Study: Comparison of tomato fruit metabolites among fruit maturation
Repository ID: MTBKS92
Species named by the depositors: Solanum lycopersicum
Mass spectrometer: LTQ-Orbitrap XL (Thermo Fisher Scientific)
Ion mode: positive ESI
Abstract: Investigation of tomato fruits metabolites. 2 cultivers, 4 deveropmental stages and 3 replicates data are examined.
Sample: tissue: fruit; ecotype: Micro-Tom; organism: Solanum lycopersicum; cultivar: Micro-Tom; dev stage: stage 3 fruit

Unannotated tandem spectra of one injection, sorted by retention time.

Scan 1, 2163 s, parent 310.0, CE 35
147.8: 24%
250.2: 16%
263.8: 54%
274.3: 8%
281.8: 100%
282.7: 7%
289.2: 13%
296.9: 11%

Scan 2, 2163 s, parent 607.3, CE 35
606.9: 100%

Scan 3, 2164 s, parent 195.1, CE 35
152.8: 100%

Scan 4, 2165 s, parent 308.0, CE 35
247.8: 7%
248.7: 5%
262.2: 6%
272.1: 16%
273.0: 8%
289.7: 100%

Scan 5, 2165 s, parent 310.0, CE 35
253.7: 22%
291.8: 100%
292.8: 58%

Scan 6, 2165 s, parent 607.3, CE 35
606.9: 100%

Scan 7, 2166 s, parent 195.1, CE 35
177.0: 100%

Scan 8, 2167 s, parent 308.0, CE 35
167.9: 10%
177.9: 14%
247.8: 7%
262.0: 21%
272.8: 18%
279.8: 16%
289.9: 91%
290.8: 100%

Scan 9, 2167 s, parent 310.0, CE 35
239.9: 6%
245.8: 15%
263.7: 10%
274.8: 15%
291.8: 100%
292.9: 21%
295.8: 6%
300.2: 10%

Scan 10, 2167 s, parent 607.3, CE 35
606.9: 100%

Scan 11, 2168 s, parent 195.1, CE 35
176.9: 100%

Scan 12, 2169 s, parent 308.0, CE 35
96.1: 14%
124.9: 17%
265.2: 3%
289.7: 100%
290.7: 80%

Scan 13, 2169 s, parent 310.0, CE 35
183.8: 34%
231.8: 33%
257.8: 22%
274.2: 44%
281.7: 69%
291.7: 100%

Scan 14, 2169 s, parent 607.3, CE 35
606.9: 100%

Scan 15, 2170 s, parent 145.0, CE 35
142.8: 100%

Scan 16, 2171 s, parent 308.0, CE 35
258.3: 3%
261.3: 30%
266.8: 16%
286.0: 10%
287.8: 3%
289.7: 43%
290.7: 100%

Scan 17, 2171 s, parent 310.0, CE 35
234.8: 11%
263.7: 29%
264.8: 36%
266.0: 43%
268.8: 23%
274.9: 100%
292.8: 81%

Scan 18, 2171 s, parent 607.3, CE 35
606.9: 100%

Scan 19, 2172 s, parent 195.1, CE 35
194.6: 100%

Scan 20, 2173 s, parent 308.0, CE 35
248.8: 11%
266.9: 40%
280.9: 41%
281.7: 9%
287.8: 46%
289.2: 56%
289.9: 24%
290.8: 100%

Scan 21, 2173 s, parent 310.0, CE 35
263.7: 100%
281.8: 50%

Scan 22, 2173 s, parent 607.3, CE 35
606.9: 100%

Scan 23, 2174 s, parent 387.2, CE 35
280.6: 100%
368.7: 66%

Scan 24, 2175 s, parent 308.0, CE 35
233.8: 10%
243.8: 5%
266.3: 18%
272.7: 24%
279.8: 27%
290.2: 18%
290.8: 100%

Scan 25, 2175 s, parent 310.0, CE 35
112.9: 3%
250.7: 16%
263.8: 40%
291.7: 100%
300.7: 16%

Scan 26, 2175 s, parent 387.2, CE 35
280.6: 100%
368.8: 66%

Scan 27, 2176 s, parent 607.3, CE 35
606.9: 100%

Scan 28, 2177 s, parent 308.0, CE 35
128.9: 21%
279.8: 45%
287.2: 100%
291.2: 14%

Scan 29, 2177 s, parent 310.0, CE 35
162.8: 31%
195.9: 5%
223.8: 21%
251.8: 97%
263.7: 71%
264.8: 24%
268.8: 26%
273.3: 10%
289.0: 17%
291.1: 27%
291.8: 100%
295.8: 11%

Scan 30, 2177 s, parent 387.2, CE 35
262.7: 18%
280.7: 100%
368.7: 67%

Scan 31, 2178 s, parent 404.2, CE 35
368.7: 1%
386.6: 100%
387.3: 1%

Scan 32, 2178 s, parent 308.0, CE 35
157.8: 5%
224.9: 34%
241.3: 6%
264.9: 26%
265.9: 17%
289.7: 100%
290.8: 93%

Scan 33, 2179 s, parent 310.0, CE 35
180.9: 51%
274.9: 46%
281.9: 11%
282.8: 100%
283.7: 80%
289.0: 89%
289.9: 31%
293.0: 92%

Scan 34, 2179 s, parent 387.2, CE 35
280.7: 100%
368.7: 71%

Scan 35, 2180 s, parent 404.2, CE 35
368.1: 2%
368.8: 2%
384.6: 1%
386.6: 100%

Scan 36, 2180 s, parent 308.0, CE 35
261.7: 28%
266.9: 40%
272.8: 58%
279.8: 100%
287.3: 40%

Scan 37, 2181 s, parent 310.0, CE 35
168.8: 10%
245.9: 6%
263.7: 18%
274.8: 8%
281.7: 14%
287.1: 11%
289.2: 13%
290.7: 2%
292.0: 100%
293.0: 15%

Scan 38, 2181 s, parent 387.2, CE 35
280.7: 100%
368.7: 67%

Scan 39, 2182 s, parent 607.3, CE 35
606.9: 100%

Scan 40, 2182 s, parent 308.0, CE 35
249.0: 100%
279.7: 88%
299.9: 54%

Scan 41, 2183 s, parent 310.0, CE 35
223.8: 26%
252.0: 16%
271.2: 14%
281.0: 5%
282.9: 27%
283.7: 22%
288.9: 20%
291.8: 100%
292.7: 48%
301.9: 38%
303.9: 12%

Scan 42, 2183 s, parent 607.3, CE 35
606.9: 100%

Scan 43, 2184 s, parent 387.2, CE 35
280.7: 100%
368.7: 75%

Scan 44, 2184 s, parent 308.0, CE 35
219.8: 16%
266.7: 44%
268.8: 8%
289.3: 100%

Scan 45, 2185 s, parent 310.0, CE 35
249.8: 8%
268.9: 11%
274.0: 11%
282.7: 6%
289.8: 8%
291.8: 100%
292.7: 45%

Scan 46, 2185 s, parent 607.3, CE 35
606.9: 100%

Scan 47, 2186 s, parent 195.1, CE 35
110.0: 38%
176.8: 100%

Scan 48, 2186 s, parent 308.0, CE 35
145.8: 20%
209.9: 6%
261.7: 22%
271.1: 6%
289.9: 100%
290.8: 39%

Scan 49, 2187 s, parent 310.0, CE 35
189.1: 46%
251.3: 66%
264.9: 43%
267.7: 61%
268.8: 67%
292.8: 100%
300.8: 62%

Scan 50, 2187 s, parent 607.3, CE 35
606.9: 100%

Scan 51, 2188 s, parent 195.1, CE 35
194.6: 100%
195.6: 11%
